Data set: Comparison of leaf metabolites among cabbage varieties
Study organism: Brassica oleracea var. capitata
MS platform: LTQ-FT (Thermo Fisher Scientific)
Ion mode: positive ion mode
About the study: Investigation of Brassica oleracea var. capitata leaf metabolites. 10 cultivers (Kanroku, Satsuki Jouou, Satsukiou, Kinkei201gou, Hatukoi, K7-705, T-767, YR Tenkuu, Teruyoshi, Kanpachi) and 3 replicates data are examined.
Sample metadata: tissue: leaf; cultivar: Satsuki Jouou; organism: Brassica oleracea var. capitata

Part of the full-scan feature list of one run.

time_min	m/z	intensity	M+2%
40.18	608.267	1.2e4	-
40.18	378.017	7.9e3	-
40.21	253.086	2.8e4	-
40.21	778.575	7.2e3	-
40.24	627.365	9.9e3	-
40.27	609.291	4.1e4	-
40.27	610.274	2.1e4	-
40.27	469.339	7.7e3	-
40.27	745.503	7.7e3	-
40.27	834.504	7.2e3	-
40.30	266.232	3.7e4	-
40.30	380.037	2.0e4	-
40.30	540.593	1.6e4	-
40.30	493.116	1.4e4	-
40.33	1118.764	1.3e4	-
40.33	540.621	1.2e4	-
40.35	249.206	2.2e4	-
40.35	810.454	9.8e3	-
40.35	610.211	7.4e3	-
40.38	332.279	9.6e3	-
40.41	850.544	3.0e4	-
40.41	540.939	1.4e4	-
40.41	1118.798	7.6e3	-
40.44	812.418	1.3e4	-
40.44	612.289	1.1e4	-
40.44	609.235	8.8e3	-
40.47	446.253	4.1e4	-
40.47	338.334	2.6e4	-
40.47	794.236	2.2e4	-
40.47	379.044	1.3e4	-
40.47	376.021	1.1e4	-
40.47	1124.754	8.6e3	-
40.49	649.385	4.8e4	-
40.49	376.305	3.2e4	-
40.49	1017.517	1.7e4	-
40.49	810.956	9.9e3	-
40.49	565.350	9.6e3	-
40.52	415.208	4.8e4	-
40.52	415.200	3.9e4	-
40.52	432.225	3.2e4	-
40.52	253.086	3.0e4	-
40.52	382.029	2.8e4	-
40.52	1123.601	2.7e4	-
40.52	432.244	2.7e4	-
40.52	867.371	2.4e4	-
40.52	309.997	2.0e4	-
40.52	460.269	1.6e4	-
40.52	792.200	1.6e4	-
40.52	532.272	1.5e4	-
40.52	846.395	1.5e4	-
40.52	790.202	1.4e4	-
40.52	846.423	1.3e4	-
40.52	198.185	1.0e4	-
40.57	532.348	2.8e4	-
40.59	382.029	2.5e4	-
40.59	515.321	1.7e4	-
40.59	726.378	1.2e4	-
40.59	532.308	5.6e3	-
40.62	327.271	1.3e4	-
40.62	741.470	9.2e3	-
40.62	339.336	7.2e3	-
40.62	378.048	6.2e3	-
40.65	381.035	4.4e4	-
40.65	541.615	1.0e4	-
40.65	779.561	1.0e4	-
40.65	340.348	8.8e3	-
40.65	359.261	8.3e3	-
40.70	308.000	2.7e4	-
40.70	612.291	8.0e3	-
40.70	1134.746	7.1e3	-
40.70	308.004	5.1e3	-
40.73	599.409	4.8e4	-
40.73	249.206	1.9e4	-
40.73	767.486	1.5e4	-
40.73	696.467	1.4e4	-
40.73	669.450	7.1e3	-
40.73	376.287	6.6e3	-
40.76	1123.717	2.2e4	-
40.79	315.093	1.7e4	-
40.79	540.603	1.5e4	-
40.79	391.284	1.4e4	-
40.82	382.029	3.1e4	-
40.82	495.114	1.2e4	-
40.82	709.496	1.1e4	-
40.82	609.237	9.7e3	-
40.82	1120.657	9.3e3	-
40.82	573.487	8.2e3	-
40.85	253.086	2.6e4	-
40.85	726.391	1.0e4	-
40.85	377.047	8.8e3	-
40.88	1141.658	2.5e4	-
40.88	595.471	1.3e4	-
40.88	610.211	1.0e4	-
40.88	778.574	9.3e3	-
40.91	778.499	4.0e4	-
40.91	811.904	2.1e4	-
40.91	309.997	1.9e4	-
40.91	726.345	1.5e4	-
40.91	565.350	1.1e4	-
40.91	540.604	9.4e3	-
40.91	611.263	6.9e3	-
40.94	266.232	3.8e4	-
40.94	381.035	2.8e4	-
40.94	835.535	2.7e4	-
40.94	835.519	1.2e4	-
40.97	780.544	3.7e4	-
40.97	779.526	2.4e4	-
40.97	249.206	1.6e4	-
40.97	710.471	1.0e4	-
40.97	235.173	1.0e4	-
40.99	253.086	2.4e4	-
40.99	1139.569	9.1e3	-
41.02	541.281	3.5e4	-
41.02	1119.766	8.4e3	-
41.05	778.558	1.7e4	-
41.05	239.212	8.9e3	-
41.08	610.305	8.7e3	-
41.08	1102.766	7.4e3	-
41.08	311.994	7.4e3	-
41.11	381.035	3.6e4	-
41.11	810.938	1.3e4	-
41.11	1102.618	1.1e4	-
41.11	223.566	1.1e4	-
41.11	745.500	9.4e3	-
41.14	694.452	1.4e4	-
41.14	1140.578	9.3e3	-
41.14	726.470	6.3e3	-
41.17	382.029	2.9e4	-
41.17	338.348	1.4e4	-
41.17	383.367	1.4e4	-
41.19	778.523	3.5e4	-
41.22	249.206	1.5e4	-
41.22	545.943	1.0e4	-
41.22	609.236	8.5e3	-
41.25	338.334	3.6e4	-
41.28	480.157	1.5e4	-
41.28	340.348	8.3e3	-
41.30	308.000	2.6e4	-
41.30	454.305	1.3e4	-
41.33	573.487	9.4e3	-
41.36	253.086	2.6e4	-
41.36	1218.774	1.5e4	-
41.36	249.206	1.5e4	-
41.36	695.434	6.3e3	-
41.39	551.351	3.2e4	-
41.39	818.914	1.8e4	-
41.39	339.337	1.1e4	-
41.39	712.491	8.9e3	-
41.42	1123.717	2.2e4	-
41.42	709.496	1.3e4	-
41.42	381.026	5.6e3	-
41.45	709.467	1.3e4	-
41.48	612.208	1.2e4	-
41.48	540.956	9.4e3	-
41.51	1103.702	4.4e4	-
41.51	345.282	1.2e4	-
41.51	341.250	1.2e4	-
41.51	391.284	7.0e3	-
41.54	308.000	3.0e4	-
41.56	249.206	1.6e4	-
41.56	1134.746	9.3e3	-
41.56	726.390	5.6e3	-
41.59	358.368	3.5e4	-
41.59	223.565	1.1e4	-
41.59	266.227	7.4e3	-
41.62	851.547	1.5e4	-
41.62	780.557	8.9e3	-
41.65	463.130	1.8e4	-
41.65	469.338	8.0e3	-
41.65	609.238	7.9e3	-
41.65	235.165	6.3e3	-
41.68	711.487	1.4e4	-
41.68	1140.570	7.8e3	-
41.71	327.271	1.7e4	-
41.71	610.211	8.7e3	-
41.71	235.186	8.2e3	-
41.73	382.029	3.1e4	-
41.73	811.901	9.8e3	-
41.73	359.261	9.0e3	-
41.73	447.250	8.5e3	-
41.76	380.039	2.2e4	-
41.79	266.232	3.5e4	-
41.79	782.570	1.4e4	-
41.79	541.274	9.8e3	-
41.79	1101.768	9.1e3	-
41.79	810.956	8.2e3	-
41.82	540.956	7.7e3	-
41.84	1118.763	1.3e4	-
41.84	779.562	8.7e3	-
41.87	496.332	2.0e4	-
41.90	308.000	2.6e4	-
41.90	778.574	8.3e3	-
41.90	710.451	8.0e3	-
41.90	235.165	4.8e3	-
41.92	780.557	1.1e4	-
41.92	709.463	1.0e4	-
41.92	376.287	8.2e3	-
41.92	611.263	6.3e3	-
41.95	811.920	2.7e4	-
41.95	580.369	1.5e4	-
41.98	253.086	1.8e4	-
41.98	540.593	1.1e4	-
41.98	609.237	8.5e3	-
42.01	596.392	1.6e4	-
42.01	339.337	9.5e3	-
42.01	727.329	9.1e3	-
42.04	266.232	3.4e4	-
42.04	380.038	2.2e4	-
42.04	818.412	2.1e4	-
42.04	1124.755	1.3e4	-
42.04	591.499	1.0e4	-
42.04	609.315	7.0e3	-
42.07	579.365	4.4e4	-
42.07	541.281	3.2e4	-
42.07	249.206	1.8e4	-
42.07	1124.722	1.7e4	-
42.07	565.350	1.4e4	-
42.07	376.022	1.2e4	-
42.07	389.111	9.8e3	-
42.07	725.472	5.5e3	-
42.10	341.250	1.0e4	-
42.10	537.149	1.0e4	-
42.13	493.117	1.5e4	-
42.13	810.455	9.1e3	-
42.16	696.468	9.5e3	-
42.19	235.165	7.5e3	-
42.19	834.469	6.3e3	-
42.21	382.029	2.7e4	-
42.21	309.997	2.2e4	-
42.21	852.561	1.7e4	-
42.21	640.286	8.7e3	-
42.21	343.266	8.3e3	-
42.24	378.018	1.3e4	-
42.24	712.492	8.7e3	-
42.27	266.232	3.7e4	-
42.27	308.000	2.3e4	-
42.27	223.567	1.2e4	-
42.27	610.211	7.3e3	-
42.27	381.026	6.8e3	-
42.30	339.345	4.8e4	-
42.30	381.035	4.1e4	-
42.30	541.615	1.6e4	-
42.30	345.282	1.1e4	-
42.30	607.398	6.9e3	-
42.33	309.997	2.0e4	-
42.33	522.355	1.6e4	-
42.33	540.603	1.0e4	-
42.36	811.906	1.1e4	-
42.36	672.468	1.1e4	-
42.36	709.510	9.8e3	-
42.36	715.454	9.2e3	-
42.36	224.185	8.0e3	-
42.36	583.429	7.0e3	-
42.39	382.029	2.9e4	-
42.39	308.000	2.2e4	-
42.39	1218.778	1.4e4	-
42.42	779.527	1.2e4	-
42.45	631.396	9.2e3	-
42.45	726.391	8.2e3	-
42.45	780.504	7.9e3	-
42.45	703.452	6.8e3	-
42.48	253.086	2.2e4	-
42.48	382.029	2.2e4	-
42.48	561.818	9.1e3	-
42.51	266.232	3.5e4	-
42.51	758.496	1.0e4	-
42.51	1125.614	8.3e3	-
42.51	1102.740	7.9e3	-
42.54	391.284	1.1e4	-
42.54	1118.793	8.0e3	-
42.54	1139.585	7.0e3	-
42.57	1119.651	1.5e4	-
42.57	253.086	1.5e4	-
42.57	376.021	1.2e4	-
42.57	612.208	9.9e3	-
42.57	725.437	6.5e3	-
42.60	1104.705	1.1e4	-
42.60	1124.753	9.7e3	-
42.60	595.471	9.2e3	-
42.60	609.237	7.3e3	-
42.63	709.496	1.5e4	-
42.63	728.366	1.3e4	-
42.63	833.500	1.1e4	-
42.66	249.206	2.0e4	-
42.69	383.367	1.3e4	-
42.69	1101.634	1.3e4	-
42.69	345.281	1.1e4	-
42.72	1124.722	1.5e4	-
42.72	812.418	1.1e4	-
42.72	235.173	1.1e4	-
42.72	565.350	9.9e3	-
42.72	1102.621	9.8e3	-
42.72	695.433	5.8e3	-
42.75	359.751	1.2e4	-
42.78	598.491	1.1e4	-
42.78	717.469	9.8e3	-
42.78	338.348	6.9e3	-
42.81	640.285	1.1e4	-
42.84	493.117	1.5e4	-
42.84	376.021	1.1e4	-
42.84	378.018	1.0e4	-
42.84	709.509	8.9e3	-
42.87	469.353	4.9e4	-
42.87	522.337	1.1e4	-
42.87	672.467	1.0e4	-
42.87	811.904	8.2e3	-
42.87	469.341	7.7e3	-
42.87	612.291	7.5e3	-
42.90	778.523	2.2e4	-
42.90	377.046	1.3e4	-
42.90	1101.767	1.1e4	-
42.93	541.281	3.6e4	-
42.93	1317.753	1.3e4	-
42.93	223.566	1.0e4	-
42.93	1125.600	7.8e3	-
42.93	725.478	7.1e3	-
42.96	339.345	2.6e4	-
42.96	308.000	2.3e4	-
42.96	249.206	1.7e4	-
42.96	709.467	1.2e4	-
42.96	224.185	8.6e3	-
42.96	605.381	8.2e3	-
43.00	309.997	2.2e4	-
43.00	345.282	1.4e4	-
43.00	710.470	1.1e4	-
43.00	552.355	6.5e3	-
43.03	1119.656	1.2e4	-
43.03	1134.745	9.9e3	-
43.03	932.610	6.7e3	-
43.03	381.025	5.1e3	-
43.06	382.029	3.0e4	-
43.06	327.271	1.8e4	-
43.09	539.629	1.5e4	-
43.09	311.995	7.8e3	-
43.12	835.518	9.8e3	-
43.12	727.489	8.7e3	-
43.16	253.086	1.7e4	-
43.16	540.927	1.1e4	-
43.19	382.029	2.4e4	-
43.19	697.480	1.4e4	-
43.19	541.616	1.3e4	-
43.19	223.570	1.1e4	-
43.19	725.439	1.0e4	-
43.19	640.286	8.9e3	-
43.22	833.500	1.1e4	-
43.22	389.111	1.1e4	-
43.32	266.232	3.1e4	-
43.32	339.345	2.2e4	-
43.32	709.467	1.3e4	-
43.32	1139.572	1.1e4	-
43.32	726.377	1.1e4	-
43.35	327.271	2.9e4	-
43.35	712.491	1.2e4	-
43.35	379.046	8.7e3	-
43.35	540.621	6.5e3	-
43.38	308.000	2.6e4	-
43.38	376.021	1.1e4	-
43.38	223.565	1.0e4	-
43.38	811.440	6.5e3	-
43.42	381.035	4.0e4	-
43.42	621.271	2.6e4	-
43.45	309.997	2.4e4	-
43.45	710.451	9.0e3	-
43.48	469.354	5.1e4	-
43.48	811.401	2.7e4	-
43.48	725.439	1.2e4	-
43.52	391.284	8.4e3	-
43.55	266.232	3.2e4	-
43.55	308.000	2.5e4	-
43.55	1123.716	2.5e4	-
43.55	709.496	1.4e4	-
43.55	1118.764	1.4e4	-
43.58	382.029	3.1e4	-
43.58	546.278	1.2e4	-
43.58	915.604	1.2e4	-
43.58	725.475	1.1e4	-
43.58	631.398	7.1e3	-
43.58	782.554	5.6e3	-
43.61	309.997	2.2e4	-
43.61	696.468	1.3e4	-
43.61	726.472	1.1e4	-
43.61	932.608	9.0e3	-
43.61	726.392	7.8e3	-
43.64	266.232	3.8e4	-
43.64	726.345	1.0e4	-
43.64	1134.745	9.9e3	-
43.64	811.875	7.7e3	-
43.68	591.498	2.5e4	-
43.68	308.000	2.1e4	-
43.68	377.046	9.9e3	-
43.68	235.165	9.8e3	-
43.68	1317.754	8.5e3	-
43.68	701.474	8.3e3	-
43.68	835.519	8.0e3	-
43.71	933.635	2.1e4	-
43.71	253.086	1.8e4	-
43.71	1124.723	1.7e4	-
43.71	383.367	1.6e4	-
43.71	727.328	7.6e3	-
43.71	782.530	6.4e3	-
